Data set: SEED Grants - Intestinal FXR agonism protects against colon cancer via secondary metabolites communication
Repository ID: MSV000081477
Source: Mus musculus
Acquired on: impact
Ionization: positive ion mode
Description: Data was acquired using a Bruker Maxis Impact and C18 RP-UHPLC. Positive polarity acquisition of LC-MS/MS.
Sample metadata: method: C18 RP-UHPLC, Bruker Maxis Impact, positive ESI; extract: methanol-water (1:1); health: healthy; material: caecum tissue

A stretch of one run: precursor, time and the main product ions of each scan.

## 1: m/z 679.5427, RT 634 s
126.0474:148 | 153.1005:124 | 163.0725:164 | 176.0656:127 | 181.0783:134 | 191.9037:124 | 202.1211:133 | 208.8928:137 | 226.2180:151 | 235.0085:127 | 278.2429:153 | 298.2689:130 | 310.2906:127 | 317.0925:130 | 321.2340:127 | 329.3300:137 | 331.2043:131 | 339.2416:367 | 342.2535:124 | 350.2842:127 | 371.1631:181 | 405.3481:127 | 442.9888:144 | 462.7610:173 | 498.4579:208 | 545.3644:131 | 551.3088:151 | 619.4663:352 | 620.4656:264 | 621.4094:133 | 635.5953:161 | 651.4097:136 | 665.5291:134 | 679.5463:10000

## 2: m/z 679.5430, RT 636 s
111.1134:206 | 147.0331:194 | 149.0909:189 | 204.1021:238 | 227.0057:360 | 228.0709:201 | 292.3002:275 | 294.2910:218 | 299.1577:204 | 311.1960:204 | 339.2427:739 | 346.0133:194 | 350.2722:213 | 353.2598:596 | 391.3485:277 | 497.3304:208 | 513.3729:253 | 541.2511:226 | 551.3222:275 | 619.4581:449 | 620.4496:191 | 663.4565:253 | 664.4815:255 | 677.4706:373 | 679.5427:10000

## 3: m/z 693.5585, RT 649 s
115.0381:66 | 162.9034:50 | 353.2617:515 | 354.2668:141 | 363.2866:230 | 365.3473:65 | 692.0551:52 | 693.5577:10000

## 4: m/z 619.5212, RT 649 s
127.9843:621 | 174.0881:568 | 185.9463:556 | 186.9629:858 | 200.8589:698 | 202.1218:1864 | 217.1455:852 | 227.9951:609 | 239.1221:598 | 274.9386:746 | 309.9506:586 | 311.9492:604 | 323.2495:4338 | 324.2559:1266 | 333.9381:751 | 335.0470:639 | 393.9735:1521 | 395.9646:615 | 411.9694:764 | 413.9784:716 | 415.9639:1071 | 416.9601:544 | 416.9870:556 | 455.9830:1592 | 475.9866:1958 | 477.9831:2739 | 478.9668:876 | 540.0012:7993 | 558.0129:2776 | 576.4426:1142 | 604.4676:4243 | 605.4687:2072 | 606.4800:1130 | 617.3785:639 | 617.4510:698 | 619.5201:10000

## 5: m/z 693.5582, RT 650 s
115.0377:111 | 353.2632:588 | 363.2846:243 | 497.2316:52 | 693.5588:10000

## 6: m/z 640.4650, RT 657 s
178.1312:349 | 190.0785:403 | 196.8850:408 | 204.0125:420 | 204.0995:2101 | 205.0195:524 | 205.1079:632 | 217.1038:545 | 232.1308:10000 | 233.1347:2101 | 262.2422:337 | 268.8047:395 | 358.1454:320 | 395.1678:333 | 449.2940:383 | 569.4546:428 | 624.4391:707 | 625.4124:324 | 640.4618:412

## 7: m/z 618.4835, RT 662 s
89.0615:1406 | 163.1029:1198 | 201.9683:1307 | 202.0997:879 | 204.1866:978 | 267.9415:1000 | 289.9419:857 | 333.9698:1055 | 354.0248:879 | 373.9582:1044 | 393.9662:2241 | 413.9690:2615 | 476.0081:945 | 477.9847:3625 | 540.0055:10000 | 558.0121:1198 | 602.4626:1494 | 615.6017:923 | 618.4853:6475

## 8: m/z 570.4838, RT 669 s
107.0821:234 | 109.0965:219 | 140.1182:201 | 156.9840:205 | 158.9607:168 | 170.0258:197 | 200.1131:203 | 237.0425:175 | 256.1715:183 | 264.2638:284 | 301.2449:231 | 308.2518:256 | 318.2838:192 | 323.2786:190 | 347.1230:277 | 414.3606:325 | 455.0091:181 | 486.3894:371 | 510.4494:225 | 538.4595:1707 | 539.4581:620 | 570.4840:10000

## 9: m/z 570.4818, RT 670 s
109.1032:152 | 121.0966:172 | 123.1156:135 | 125.0935:172 | 132.9861:188 | 133.1017:149 | 164.1417:144 | 176.0781:255 | 179.0751:167 | 205.0602:150 | 217.0415:169 | 248.1951:137 | 303.9311:166 | 325.2672:137 | 341.0442:142 | 344.2555:134 | 414.3791:166 | 414.5042:152 | 457.2379:140 | 474.4118:147 | 487.3803:210 | 538.4589:2319 | 539.4590:740 | 568.5679:191 | 570.4816:10000

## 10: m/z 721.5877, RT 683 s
121.0630:500 | 196.0551:610 | 216.9209:552 | 345.0503:558 | 402.0725:507 | 440.2057:539 | 497.0210:545 | 721.5881:10000

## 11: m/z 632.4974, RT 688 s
151.0704:428 | 152.0766:212 | 177.1270:204 | 202.1205:1757 | 204.0960:291 | 205.1223:565 | 216.1128:262 | 216.1361:339 | 217.1421:535 | 232.1016:198 | 232.1261:305 | 235.1656:178 | 238.0836:226 | 269.1040:184 | 279.0749:186 | 306.1329:250 | 307.1510:402 | 322.1393:236 | 322.1793:264 | 328.8386:178 | 337.1715:182 | 338.1761:285 | 348.1895:208 | 349.1773:650 | 350.1767:462 | 351.1898:228 | 353.2512:196 | 366.2059:1031 | 367.2141:361 | 415.3491:301 | 588.4329:381 | 616.4655:2520 | 617.4705:1458 | 618.4877:367 | 629.5186:186 | 632.5010:10000

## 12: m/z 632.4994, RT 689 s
151.0743:693 | 177.0958:97 | 188.1024:105 | 191.1035:346 | 202.1207:1815 | 203.1211:105 | 205.1209:334 | 216.1344:190 | 217.1435:385 | 218.1487:131 | 232.1296:159 | 286.1397:101 | 298.1469:121 | 306.1460:143 | 321.1737:98 | 323.1404:111 | 338.1726:413 | 348.1998:104 | 349.1758:266 | 350.1797:274 | 351.1804:183 | 353.1883:147 | 354.2013:169 | 366.2037:441 | 367.2107:240 | 572.4461:191 | 573.4587:103 | 573.5041:97 | 588.4384:367 | 589.4462:110 | 603.4662:108 | 615.4645:226 | 616.4686:1848 | 617.4691:890 | 618.4752:145 | 632.5004:10000

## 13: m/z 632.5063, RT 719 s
129.9915:334 | 151.0699:506 | 164.8839:285 | 165.1000:278 | 172.9982:422 | 175.1014:278 | 176.0656:281 | 177.0923:278 | 181.1658:404 | 189.0788:327 | 190.9035:313 | 204.0993:1425 | 205.1234:591 | 209.9057:355 | 217.1464:429 | 232.1317:10000 | 233.1346:1136 | 234.1479:415 | 253.0309:302 | 262.1743:278 | 291.0519:362 | 315.2713:285 | 348.9658:334 | 530.4787:295 | 574.8600:323 | 616.4665:1277 | 617.4612:1343 | 630.4805:341 | 632.5040:1431

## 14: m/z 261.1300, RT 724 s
118.9743:361 | 122.0596:1002 | 123.0899:412 | 135.0791:417 | 136.0883:792 | 141.0886:492 | 146.0725:548 | 149.1006:515 | 150.1317:407 | 154.1169:365 | 161.0949:421 | 163.1214:468 | 172.1281:426 | 173.1029:660 | 185.0816:356 | 192.0977:539 | 194.0762:379 | 202.0938:941 | 206.1190:511 | 219.0940:379 | 220.1161:520 | 230.8500:361 | 245.1510:497 | 249.1283:370 | 261.1309:10000

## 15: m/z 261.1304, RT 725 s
101.9374:386 | 133.0648:966 | 134.0705:286 | 137.0478:315 | 138.0996:361 | 143.0856:347 | 149.0615:765 | 151.0743:411 | 160.0857:404 | 161.0768:365 | 165.1099:304 | 174.1023:325 | 175.1070:279 | 178.1213:451 | 179.1200:1052 | 184.0991:325 | 185.0954:393 | 189.0975:451 | 202.0743:322 | 202.1297:293 | 204.1055:351 | 217.1716:304 | 218.1727:343 | 220.1678:354 | 226.0964:290 | 243.1364:365 | 261.1284:10000

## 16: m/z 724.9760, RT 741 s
86.0998:531 | 110.0735:596 | 129.0667:388 | 129.1023:685 | 136.0769:321 | 141.1063:341 | 155.1197:327 | 159.0925:874 | 186.1206:357 | 195.0885:299 | 427.2855:267 | 460.2043:347 | 496.9847:293 | 503.2243:264 | 515.4419:279 | 543.6653:275 | 550.7895:412 | 582.0133:1157 | 601.9819:281 | 602.0187:381 | 622.0234:273 | 628.7776:267 | 634.8726:264 | 637.9495:620 | 663.9556:422 | 665.9510:408 | 681.9518:1313 | 683.9529:2235 | 684.9553:267 | 685.9497:850 | 701.9601:10000 | 702.9633:1765 | 703.9575:4346 | 704.9767:765 | 711.9576:1698 | 713.9575:464

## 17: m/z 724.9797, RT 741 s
101.0757:222 | 110.0752:287 | 129.1064:272 | 136.0762:482 | 159.0930:258 | 174.0885:318 | 244.0858:206 | 257.1443:294 | 285.1338:282 | 318.7854:280 | 351.2171:315 | 407.2188:208 | 562.0089:335 | 580.2708:231 | 582.0167:1041 | 582.9911:208 | 596.3748:224 | 602.0209:781 | 608.8084:213 | 623.0403:303 | 637.9409:260 | 663.8581:251 | 663.9518:609 | 681.9571:1615 | 683.9531:2296 | 685.9464:573 | 695.9659:298 | 701.8920:253 | 701.9612:10000 | 702.9625:1552 | 703.9590:4617 | 704.9560:468 | 711.9529:1440 | 713.9545:344 | 714.4152:224 | 724.9749:301

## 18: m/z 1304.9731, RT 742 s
264.8694:222 | 622.0291:363 | 681.9587:297 | 683.9479:1522 | 684.9536:224 | 685.9605:829 | 701.9624:10000 | 702.9614:1533 | 703.9619:3171 | 704.9614:513 | 711.9541:1100 | 713.9466:374 | 1189.6062:307 | 1195.5648:251 | 1272.8444:204 | 1294.6294:222 | 1304.9691:1230
